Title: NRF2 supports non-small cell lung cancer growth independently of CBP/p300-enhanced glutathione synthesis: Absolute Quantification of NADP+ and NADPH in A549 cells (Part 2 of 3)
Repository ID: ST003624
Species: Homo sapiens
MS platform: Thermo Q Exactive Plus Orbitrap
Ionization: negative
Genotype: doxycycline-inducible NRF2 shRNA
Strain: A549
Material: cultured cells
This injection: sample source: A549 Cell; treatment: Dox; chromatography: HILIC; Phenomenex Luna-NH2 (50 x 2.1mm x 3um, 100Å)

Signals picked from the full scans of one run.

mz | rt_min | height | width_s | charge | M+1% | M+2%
310.957 | 3.30 | 1.3e5 | 12 | - | - | -
258.922 | 3.30 | 1.0e5 | 30 | - | - | -
172.952 | 3.30 | 8.4e4 | 7 | - | - | -
293.945 | 3.30 | 8.3e4 | 12 | - | - | -
121.030 | 3.30 | 4.9e5 | 5 | - | - | -
175.043 | 3.31 | 1.4e6 | 3 | - | - | -
155.947 | 3.31 | 1.6e6 | 3 | - | - | -
173.958 | 3.31 | 1.1e6 | 3 | - | - | -
76.970 | 3.31 | 3.5e5 | 6 | - | - | -
214.969 | 3.31 | 9.8e4 | 13 | - | - | -
61.021 | 3.31 | 7.2e4 | 5 | - | - | -
364.961 | 3.33 | 7.3e4 | 4 | - | - | -
440.947 | 3.34 | 9.1e4 | 3 | - | - | -
82.954 | 3.34 | 8.4e5 | 6 | - | - | -
116.929 | 3.34 | 2.0e5 | 9 | - | - | -
135.046 | 3.34 | 1.0e5 | 11 | - | - | -
99.926 | 3.34 | 7.9e4 | 8 | - | - | -
155.002 | 3.35 | 3.1e5 | 13 | - | - | -
240.871 | 3.35 | 9.4e4 | 2 | - | - | -
237.872 | 3.35 | 6.4e4 | 3 | - | - | -
133.015 | 3.35 | 1.0e6 | 2 | 1 | 4 | -
194.906 | 3.35 | 8.8e5 | 3 | - | - | -
121.030 | 3.35 | 7.3e5 | 6 | - | - | -
208.935 | 3.35 | 6.0e5 | 2 | - | - | -
112.938 | 3.35 | 4.3e5 | 1 | - | - | -
84.951 | 3.35 | 3.2e5 | 3 | - | - | -
210.932 | 3.35 | 2.2e5 | 2 | - | - | -
272.883 | 3.35 | 2.1e5 | 3 | - | - | -
207.030 | 3.35 | 1.9e5 | 12 | 1 | 15 | -
282.958 | 3.35 | 1.5e5 | 6 | - | - | -
286.912 | 3.35 | 1.5e5 | 2 | - | - | -
179.056 | 3.35 | 1.4e5 | 2 | - | - | -
221.046 | 3.35 | 8.5e4 | 4 | - | - | -
288.909 | 3.35 | 7.5e4 | 2 | - | - | -
223.025 | 3.35 | 7.3e4 | 10 | - | - | -
141.027 | 3.35 | 5.9e4 | 8 | - | - | -
179.035 | 3.36 | 4.4e5 | 4 | 1 | 10 | -
195.051 | 3.36 | 2.8e5 | 2 | - | - | -
195.906 | 3.36 | 1.1e5 | 3 | - | - | -
396.957 | 3.36 | 1.0e5 | 1 | - | - | -
193.051 | 3.36 | 9.5e4 | 3 | - | - | -
176.895 | 3.36 | 8.6e4 | 3 | - | - | -
163.025 | 3.36 | 6.3e4 | 4 | - | - | -
294.881 | 3.36 | 1.9e6 | 2 | - | - | -
330.902 | 3.36 | 1.5e6 | 2 | 1 | 14 | 7
348.912 | 3.36 | 6.6e5 | 2 | 1 | 15 | -
390.869 | 3.36 | 6.5e5 | 2 | 1 | 20 | -
372.858 | 3.36 | 5.3e5 | 2 | 1 | 18 | -
408.879 | 3.36 | 4.8e5 | 2 | - | - | -
253.924 | 3.36 | 4.3e5 | 2 | 1 | 16 | -
270.935 | 3.36 | 4.2e5 | 2 | - | - | -
346.056 | 3.36 | 2.8e5 | 3 | 1 | 13 | -
378.098 | 3.36 | 1.8e5 | 2 | - | - | -
296.877 | 3.36 | 1.5e5 | 1 | - | - | -
167.002 | 3.36 | 1.2e5 | 5 | - | - | -
216.903 | 3.36 | 1.0e5 | 1 | - | - | -
305.046 | 3.36 | 1.0e5 | 4 | - | - | -
193.014 | 3.36 | 1.0e5 | 10 | - | - | -
265.083 | 3.36 | 8.7e4 | 2 | - | - | -
144.046 | 3.36 | 7.2e4 | 3 | - | - | -
365.055 | 3.36 | 7.1e4 | 3 | 2 | 50 | -
235.913 | 3.37 | 7.1e5 | 2 | 1 | 18 | -
236.910 | 3.37 | 4.9e5 | 2 | - | - | -
254.921 | 3.37 | 3.0e5 | 2 | - | - | -
426.890 | 3.37 | 2.9e5 | 1 | - | - | -
295.880 | 3.37 | 2.7e5 | 1 | - | - | -
313.891 | 3.37 | 2.5e5 | 2 | - | - | -
486.857 | 3.37 | 1.6e5 | 1 | - | - | -
261.008 | 3.37 | 1.4e5 | 3 | - | - | -
468.846 | 3.37 | 1.3e5 | 1 | - | - | -
88.988 | 3.37 | 1.2e5 | 2 | - | - | -
291.083 | 3.37 | 9.3e4 | 1 | - | - | -
504.868 | 3.37 | 9.3e4 | 1 | - | - | -
412.872 | 3.37 | 6.3e4 | 4 | - | - | -
200.987 | 3.37 | 1.5e6 | 6 | 1 | 7 | 5
350.901 | 3.37 | 2.7e5 | 2 | - | - | -
274.873 | 3.37 | 1.8e5 | 2 | - | - | -
256.910 | 3.37 | 1.7e5 | 9 | - | - | -
284.948 | 3.37 | 1.5e5 | 1 | - | - | -
256.918 | 3.37 | 1.0e5 | 2 | - | - | -
242.991 | 3.37 | 6.9e4 | 4 | - | - | -
451.026 | 3.38 | 1.9e5 | 2 | - | - | -
260.893 | 3.38 | 8.0e4 | 4 | - | - | -
61.021 | 3.38 | 7.7e4 | 5 | - | - | -
266.968 | 3.38 | 6.3e4 | 3 | - | - | -
394.846 | 3.38 | 8.5e5 | 8 | 1 | 11 | -
298.932 | 3.39 | 4.3e5 | 9 | - | - | -
474.813 | 3.39 | 1.8e5 | 6 | - | - | -
218.892 | 3.39 | 1.1e5 | 8 | - | - | -
376.835 | 3.39 | 8.0e4 | 7 | - | - | -
272.915 | 3.39 | 7.9e4 | 3 | - | - | -
256.950 | 3.39 | 6.8e4 | 11 | - | - | -
80.964 | 3.40 | 8.7e5 | 3 | - | - | -
78.965 | 3.40 | 1.1e5 | 8 | - | - | -
262.925 | 3.40 | 9.6e4 | 13 | - | - | -
294.906 | 3.40 | 8.8e4 | 7 | - | - | -
79.958 | 3.40 | 1.7e5 | 7 | - | - | -
79.964 | 3.40 | 1.6e5 | 8 | - | - | -
112.004 | 3.40 | 6.6e4 | 3 | - | - | -
292.931 | 3.41 | 9.9e4 | 3 | - | - | -
61.018 | 3.41 | 2.0e6 | 2 | - | - | -
114.933 | 3.41 | 2.4e5 | 4 | - | - | -
652.801 | 3.41 | 7.7e4 | 6 | - | - | -
604.071 | 3.41 | 7.4e4 | 3 | - | - | -
68.014 | 3.41 | 7.3e4 | 3 | - | - | -
588.076 | 3.41 | 6.7e4 | 2 | - | - | -
80.964 | 3.42 | 9.6e5 | 1 | - | - | -
390.901 | 3.42 | 8.7e5 | 5 | - | - | -
414.847 | 3.42 | 4.3e5 | 7 | - | - | -
294.928 | 3.42 | 3.0e5 | 6 | - | - | -
98.956 | 3.42 | 2.7e5 | 7 | - | - | -
532.842 | 3.42 | 2.6e5 | 6 | - | - | -
316.869 | 3.42 | 1.3e5 | 7 | - | - | -
570.789 | 3.42 | 1.1e5 | 8 | - | - | -
554.824 | 3.42 | 9.4e4 | 8 | - | - | -
270.065 | 3.42 | 6.4e4 | 4 | - | - | -
456.847 | 3.42 | 1.3e5 | 9 | - | - | -
298.963 | 3.42 | 1.0e5 | 5 | - | - | -
258.927 | 3.42 | 6.1e4 | 6 | - | - | -
312.860 | 3.43 | 8.0e5 | 7 | - | - | -
336.888 | 3.43 | 5.8e5 | 8 | - | - | -
434.866 | 3.43 | 2.8e5 | 7 | - | - | -
180.977 | 3.43 | 1.1e5 | 8 | - | - | -
728.795 | 3.43 | 8.0e4 | 4 | - | - | -
274.904 | 3.43 | 1.8e6 | 8 | - | - | -
412.884 | 3.43 | 8.3e5 | 5 | - | - | -
158.926 | 3.43 | 7.7e5 | 6 | - | - | -
198.918 | 3.43 | 6.1e5 | 8 | - | - | -
510.860 | 3.43 | 2.3e5 | 5 | - | - | -
512.823 | 3.43 | 2.3e5 | 5 | - | - | -
624.802 | 3.43 | 1.5e5 | 5 | - | - | -
630.819 | 3.43 | 1.4e5 | 6 | - | - | -
294.849 | 3.43 | 1.1e5 | 7 | - | - | -
472.810 | 3.43 | 9.0e4 | 9 | - | - | -
62.964 | 3.43 | 6.5e4 | 3 | - | - | -
80.964 | 3.44 | 9.9e5 | 2 | - | - | -
428.848 | 3.44 | 4.9e5 | 6 | - | - | -
296.886 | 3.44 | 4.2e5 | 9 | - | - | -
548.807 | 3.44 | 1.9e5 | 7 | - | - | -
232.903 | 3.44 | 1.5e5 | 6 | - | - | -
278.899 | 3.44 | 1.1e5 | 6 | - | - | -
488.878 | 3.44 | 8.0e4 | 5 | - | - | -
256.964 | 3.44 | 7.3e4 | 9 | - | - | -
222.933 | 3.44 | 6.6e4 | 6 | - | - | -
284.916 | 3.44 | 6.6e4 | 8 | - | - | -
316.910 | 3.44 | 5.9e4 | 3 | - | - | -
178.885 | 3.44 | 1.1e6 | 6 | - | - | -
98.974 | 3.44 | 9.5e5 | 8 | - | - | -
450.830 | 3.44 | 3.7e5 | 7 | - | - | -
318.877 | 3.44 | 3.7e5 | 7 | - | - | -
436.803 | 3.44 | 1.1e5 | 8 | - | - | -
136.933 | 3.44 | 8.4e4 | 9 | - | - | -
218.933 | 3.44 | 7.9e4 | 7 | - | - | -
356.862 | 3.44 | 7.7e4 | 5 | - | - | -
608.837 | 3.44 | 7.3e4 | 5 | - | - | -
316.831 | 3.44 | 6.1e4 | 6 | - | - | -
597.279 | 3.44 | 6.0e4 | 6 | - | - | -
164.957 | 3.45 | 8.9e5 | 9 | - | - | -
237.903 | 3.45 | 3.0e5 | 9 | - | - | -
197.895 | 3.45 | 2.8e5 | 6 | 1 | 16 | -
238.900 | 3.45 | 2.0e5 | 9 | - | - | -
214.883 | 3.45 | 9.6e4 | 8 | - | - | -
238.907 | 3.45 | 9.5e4 | 9 | - | - | -
198.894 | 3.45 | 8.2e4 | 6 | - | - | -
140.977 | 3.45 | 8.1e4 | 7 | - | - | -
196.951 | 3.45 | 7.5e5 | 7 | - | - | -
260.976 | 3.45 | 5.7e5 | 13 | - | - | -
426.013 | 3.45 | 5.3e5 | 3 | 1 | 13 | -
526.825 | 3.45 | 2.6e5 | 5 | - | - | -
97.974 | 3.45 | 1.9e5 | 8 | - | - | -
276.895 | 3.45 | 1.7e5 | 7 | - | - | -
179.885 | 3.45 | 1.4e5 | 5 | - | - | -
646.785 | 3.45 | 1.1e5 | 4 | - | - | -
260.888 | 3.45 | 9.2e4 | 5 | - | - | -
744.762 | 3.45 | 7.6e4 | 5 | - | - | -
300.866 | 3.45 | 6.9e4 | 8 | - | - | -
293.928 | 3.45 | 6.7e4 | 6 | - | - | -
532.792 | 3.45 | 6.3e4 | 8 | - | - | -
330.871 | 3.46 | 8.3e5 | 7 | - | - | -
175.947 | 3.46 | 4.9e5 | 10 | - | - | -
240.943 | 3.46 | 4.1e5 | 9 | - | - | -
256.894 | 3.46 | 2.1e5 | 8 | - | - | -
374.918 | 3.46 | 2.0e5 | 9 | - | - | -
195.951 | 3.46 | 1.3e5 | 7 | - | - | -
194.901 | 3.46 | 1.2e5 | 7 | - | - | -
238.982 | 3.46 | 1.1e5 | 9 | - | - | -
452.824 | 3.46 | 1.1e5 | 9 | - | - | -
61.021 | 3.46 | 9.1e4 | 3 | - | - | -
514.780 | 3.46 | 8.6e4 | 6 | - | - | -
472.825 | 3.46 | 8.4e4 | 6 | - | - | -
258.952 | 3.46 | 7.8e4 | 9 | - | - | -
396.843 | 3.46 | 6.7e4 | 7 | - | - | -
60.020 | 3.46 | 5.8e4 | 4 | - | - | -
352.891 | 3.46 | 5.8e5 | 8 | - | - | -
432.857 | 3.46 | 2.6e5 | 7 | - | - | -
354.839 | 3.46 | 9.7e4 | 5 | - | - | -
275.908 | 3.46 | 5.7e4 | 8 | - | - | -
141.012 | 3.47 | 2.2e5 | 10 | - | - | -
154.948 | 3.48 | 1.8e6 | 6 | - | - | -
191.020 | 3.48 | 1.4e5 | 10 | - | - | -
246.960 | 3.48 | 1.0e5 | 12 | - | - | -
454.813 | 3.49 | 2.1e5 | 8 | - | - | -
530.802 | 3.49 | 7.0e4 | 2 | - | - | -
412.949 | 3.49 | 6.0e4 | 6 | - | - | -
272.924 | 3.50 | 3.7e5 | 2 | - | - | -
297.869 | 3.50 | 2.0e5 | 9 | - | - | -
298.866 | 3.50 | 1.3e5 | 6 | - | - | -
256.862 | 3.50 | 9.2e4 | 2 | - | - | -
374.847 | 3.50 | 1.1e6 | 9 | 1 | 15 | 8
156.937 | 3.50 | 5.3e5 | 10 | - | - | -
392.858 | 3.50 | 4.8e5 | 6 | 1 | 17 | -
274.873 | 3.50 | 4.3e5 | 3 | - | - | -
332.891 | 3.50 | 3.7e5 | 2 | 1 | 18 | -
350.901 | 3.50 | 3.4e5 | 2 | - | - | -
434.814 | 3.50 | 3.3e5 | 6 | 1 | 20 | -
315.880 | 3.50 | 2.5e5 | 9 | 1 | 24 | -
410.867 | 3.50 | 2.4e5 | 2 | 1 | 16 | -
255.913 | 3.50 | 2.1e5 | 9 | - | - | -
352.851 | 3.50 | 1.9e5 | 4 | - | - | -
316.877 | 3.50 | 1.8e5 | 2 | - | - | -
470.835 | 3.50 | 1.7e5 | 3 | - | - | -
284.948 | 3.50 | 1.1e5 | 2 | - | - | -
512.792 | 3.50 | 9.7e4 | 2 | - | - | -
228.921 | 3.50 | 9.2e4 | 1 | - | - | -
291.084 | 3.50 | 7.0e4 | 2 | - | - | -
276.941 | 3.51 | 9.1e5 | 13 | - | - | -
336.962 | 3.51 | 2.7e5 | 13 | - | - | -
176.951 | 3.51 | 1.7e5 | 10 | - | - | -
336.878 | 3.51 | 1.2e5 | 13 | - | - | -
432.825 | 3.51 | 1.2e5 | 1 | - | - | -
412.873 | 3.51 | 9.4e4 | 3 | - | - | -
329.031 | 3.51 | 7.9e4 | 4 | - | - | -
311.169 | 3.51 | 6.3e4 | 3 | - | - | -
216.987 | 3.51 | 5.8e4 | 12 | - | - | -
390.869 | 3.51 | 1.3e6 | 2 | 1 | 18 | -
348.913 | 3.51 | 1.2e6 | 2 | 1 | 14 | -
372.858 | 3.51 | 1.1e6 | 2 | 1 | 17 | -
235.914 | 3.51 | 1.1e6 | 2 | 1 | 15 | -
408.879 | 3.51 | 9.4e5 | 2 | 1 | 20 | -
236.911 | 3.51 | 7.1e5 | 2 | - | - | -
253.924 | 3.51 | 6.6e5 | 2 | 1 | 18 | -
270.935 | 3.51 | 6.3e5 | 1 | - | - | -
426.890 | 3.51 | 5.7e5 | 2 | 1 | 19 | -
313.891 | 3.51 | 5.2e5 | 2 | 1 | 22 | -
295.880 | 3.51 | 4.5e5 | 2 | - | - | -
486.857 | 3.51 | 4.2e5 | 2 | 1 | 28 | -
468.846 | 3.51 | 3.3e5 | 2 | 1 | 27 | -
296.877 | 3.51 | 2.8e5 | 2 | - | - | -
504.868 | 3.51 | 2.5e5 | 2 | - | - | -
564.834 | 3.51 | 2.0e5 | 1 | - | - | -
216.903 | 3.51 | 1.6e5 | 2 | - | - | -
365.054 | 3.51 | 1.6e5 | 3 | 2 | 47 | -
291.031 | 3.51 | 1.1e5 | 3 | - | - | -
582.846 | 3.51 | 1.0e5 | 2 | - | - | -
255.114 | 3.51 | 1.0e5 | 2 | - | - | -
88.988 | 3.51 | 9.8e4 | 3 | - | - | -
546.824 | 3.51 | 9.2e4 | 2 | - | - | -
419.089 | 3.51 | 7.9e4 | 2 | - | - | -
333.092 | 3.51 | 7.5e4 | 2 | - | - | -
211.124 | 3.51 | 7.2e4 | 2 | - | - | -
378.098 | 3.51 | 5.8e4 | 2 | - | - | -
101.025 | 3.52 | 1.0e6 | 2 | 1 | 4 | -
82.954 | 3.52 | 7.3e5 | 1 | - | - | -
133.015 | 3.52 | 6.3e5 | 2 | 1 | 4 | -
306.077 | 3.52 | 5.5e5 | 2 | 1 | 12 | -
116.929 | 3.52 | 4.1e5 | 1 | - | - | -
195.051 | 3.52 | 3.2e5 | 2 | - | - | -
410.084 | 3.52 | 8.5e4 | 2 | 2 | 67 | -
216.982 | 3.52 | 6.3e4 | 5 | - | - | -
155.947 | 3.52 | 1.3e6 | 1 | - | - | -
84.952 | 3.52 | 2.3e5 | 7 | - | - | -
210.932 | 3.52 | 2.2e5 | 2 | - | - | -
352.927 | 3.52 | 2.1e5 | 10 | - | - | -
358.944 | 3.52 | 2.1e5 | 8 | - | - | -
286.912 | 3.52 | 2.0e5 | 1 | - | - | -
147.030 | 3.52 | 2.0e5 | 3 | - | - | -
401.078 | 3.52 | 1.3e5 | 6 | 1 | 29 | -
179.056 | 3.52 | 1.3e5 | 3 | - | - | -
282.958 | 3.52 | 1.2e5 | 8 | - | - | -
161.046 | 3.52 | 9.5e4 | 3 | - | - | -
288.909 | 3.52 | 6.7e4 | 2 | - | - | -
396.958 | 3.52 | 6.4e4 | 1 | - | - | -
260.893 | 3.52 | 6.2e4 | 4 | - | - | -
208.935 | 3.53 | 5.5e5 | 3 | - | - | -
99.926 | 3.53 | 1.4e5 | 2 | - | - | -
82.954 | 3.53 | 6.8e5 | 2 | - | - | -
154.941 | 3.53 | 9.0e4 | 3 | - | - | -
434.930 | 3.54 | 8.4e4 | 9 | - | - | -
136.937 | 3.54 | 2.0e5 | 34 | - | - | -
216.989 | 3.54 | 9.7e4 | 42 | - | - | -
440.948 | 3.54 | 9.4e4 | 10 | - | - | -
76.970 | 3.55 | 3.2e5 | 3 | - | - | -
178.986 | 3.55 | 6.4e4 | 16 | - | - | -
61.021 | 3.55 | 6.3e4 | 6 | - | - | -
175.043 | 3.56 | 1.2e6 | 4 | - | - | -
90.972 | 3.56 | 7.5e4 | 14 | - | - | -
99.926 | 3.57 | 2.2e5 | 3 | - | - | -
360.977 | 3.57 | 1.5e5 | 29 | - | - | -
172.950 | 3.58 | 8.9e4 | 7 | - | - | -
160.977 | 3.58 | 1.4e5 | 54 | - | - | -
375.996 | 3.58 | 1.2e5 | 13 | - | - | -
511.329 | 3.58 | 8.6e4 | 20 | - | - | -
155.947 | 3.59 | 1.8e6 | 6 | - | - | -
173.958 | 3.59 | 1.3e6 | 14 | - | - | -
165.020 | 3.59 | 6.0e5 | 3 | 1 | 9 | -
357.062 | 3.59 | 6.7e4 | 6 | - | - | -
359.015 | 3.59 | 5.8e4 | 10 | 1 | 24 | -
61.989 | 3.59 | 1.6e6 | 15 | - | - | -
96.960 | 3.59 | 1.7e5 | 6 | - | - | -
175.043 | 3.60 | 1.3e6 | 8 | - | - | -
132.982 | 3.60 | 4.7e5 | 4 | - | - | -
94.981 | 3.61 | 1.1e6 | 12 | - | - | -
82.954 | 3.61 | 4.4e5 | 6 | - | - | -
76.970 | 3.61 | 3.3e5 | 8 | - | - | -
154.941 | 3.62 | 1.2e5 | 10 | - | - | -
217.017 | 3.62 | 1.0e5 | 17 | - | - | -
154.953 | 3.62 | 1.0e5 | 15 | - | - | -
179.035 | 3.62 | 1.3e5 | 3 | - | - | -
61.018 | 3.64 | 1.8e6 | 2 | - | - | -
132.982 | 3.64 | 4.1e5 | 4 | - | - | -
97.932 | 3.64 | 1.6e5 | 2 | - | - | -
155.002 | 3.65 | 3.5e5 | 4 | - | - | -
174.901 | 3.65 | 1.2e5 | 4 | - | - | -
117.929 | 3.65 | 1.4e6 | 4 | 1 | 7 | -
196.904 | 3.65 | 1.1e6 | 4 | - | - | -
192.912 | 3.65 | 1.1e6 | 4 | - | - | -
350.861 | 3.65 | 7.9e5 | 4 | 1 | 25 | 16
177.903 | 3.65 | 6.5e5 | 4 | - | - | -
274.881 | 3.65 | 5.0e5 | 4 | - | - | -
100.926 | 3.65 | 4.2e5 | 4 | 1 | 6 | -
177.896 | 3.65 | 3.7e5 | 4 | 1 | 7 | 6
270.889 | 3.65 | 2.9e5 | 4 | - | - | -
159.893 | 3.65 | 2.5e5 | 4 | - | - | -
97.932 | 3.65 | 1.9e5 | 2 | - | - | -
101.925 | 3.65 | 1.1e5 | 3 | - | - | -
134.895 | 3.65 | 1.1e5 | 4 | - | - | -
428.838 | 3.65 | 9.9e4 | 4 | 1 | 31 | -
275.880 | 3.65 | 7.6e4 | 4 | - | - | -
178.893 | 3.65 | 6.2e4 | 4 | - | - | -
273.883 | 3.66 | 1.1e6 | 4 | - | - | -
114.934 | 3.66 | 5.8e5 | 2 | - | - | -
158.939 | 3.66 | 2.5e5 | 3 | - | - | -
290.894 | 3.66 | 9.7e4 | 4 | 1 | 23 | -
310.990 | 3.66 | 9.6e4 | 4 | - | - | -
366.994 | 3.66 | 8.9e4 | 274 | - | - | -
368.872 | 3.66 | 6.6e4 | 4 | - | - | -
142.021 | 3.67 | 1.5e6 | 14 | - | - | -
178.903 | 3.67 | 1.1e5 | 4 | - | - | -
247.057 | 3.67 | 1.1e5 | 3 | - | - | -
193.911 | 3.67 | 6.1e4 | 4 | - | - | -
60.017 | 3.68 | 1.8e6 | 1 | 1 | 3 | -
172.951 | 3.68 | 8.5e4 | 10 | - | - | -
216.983 | 3.68 | 6.2e4 | 8 | - | - | -
155.947 | 3.69 | 1.7e6 | 4 | - | - | -
181.015 | 3.69 | 5.9e5 | 6 | 1 | 10 | -
137.025 | 3.69 | 6.1e4 | 5 | - | - | -
195.030 | 3.69 | 1.7e5 | 9 | 1 | 15 | -
132.982 | 3.70 | 3.3e5 | 2 | - | - | -
107.051 | 3.70 | 7.1e4 | 7 | - | - | -
78.959 | 3.70 | 1.7e6 | 6 | - | - | -
93.035 | 3.70 | 1.8e5 | 6 | - | - | -
61.018 | 3.72 | 1.7e6 | 1 | - | - | -
172.951 | 3.72 | 9.6e4 | 4 | - | - | -
60.017 | 3.73 | 1.8e6 | 1 | - | - | -
76.970 | 3.73 | 3.1e5 | 1 | - | - | -
132.982 | 3.74 | 3.1e5 | 2 | - | - | -
154.942 | 3.74 | 1.4e5 | 3 | - | - | -
61.018 | 3.75 | 1.8e6 | 2 | - | - | -
141.012 | 3.75 | 2.4e5 | 14 | - | - | -
172.951 | 3.75 | 9.3e4 | 5 | - | - | -
82.954 | 3.77 | 3.7e5 | 3 | - | - | -
173.958 | 3.78 | 1.3e6 | 2 | - | - | -
61.989 | 3.78 | 1.2e6 | 14 | - | - | -
132.982 | 3.78 | 3.5e5 | 2 | - | - | -
76.970 | 3.78 | 3.4e5 | 4 | - | - | -
175.043 | 3.78 | 1.5e6 | 12 | - | - | -
285.073 | 3.78 | 1.4e6 | 2 | 1 | 12 | 1
116.929 | 3.78 | 7.0e5 | 1 | - | - | -
325.066 | 3.78 | 4.5e5 | 3 | 1 | 10 | -
128.036 | 3.78 | 1.0e5 | 2 | - | - | -
347.048 | 3.78 | 6.9e4 | 2 | - | - | -
423.034 | 3.78 | 6.2e4 | 2 | - | - | -
96.009 | 3.79 | 9.4e4 | 3 | - | - | -
60.017 | 3.79 | 1.9e6 | 7 | 1 | 3 | -
94.981 | 3.79 | 1.1e6 | 3 | - | - | -
78.959 | 3.79 | 1.1e6 | 2 | - | - | -
116.929 | 3.79 | 5.9e5 | 2 | - | - | -
401.052 | 3.79 | 9.1e4 | 3 | - | - | -
172.951 | 3.81 | 9.9e4 | 5 | - | - | -
116.929 | 3.82 | 5.2e5 | 3 | - | - | -
132.982 | 3.82 | 3.5e5 | 3 | - | - | -
94.981 | 3.84 | 1.1e6 | 2 | - | - | -
78.959 | 3.84 | 9.6e5 | 9 | - | - | -
111.009 | 3.84 | 2.5e5 | 2 | - | - | -
172.951 | 3.85 | 9.5e4 | 7 | - | - | -
173.958 | 3.86 | 1.3e6 | 5 | - | - | -
116.929 | 3.86 | 4.2e5 | 7 | - | - | -
184.977 | 3.86 | 1.1e5 | 3 | - | - | -
273.023 | 3.86 | 1.1e5 | 3 | - | - | -
132.982 | 3.86 | 3.6e5 | 6 | - | - | -
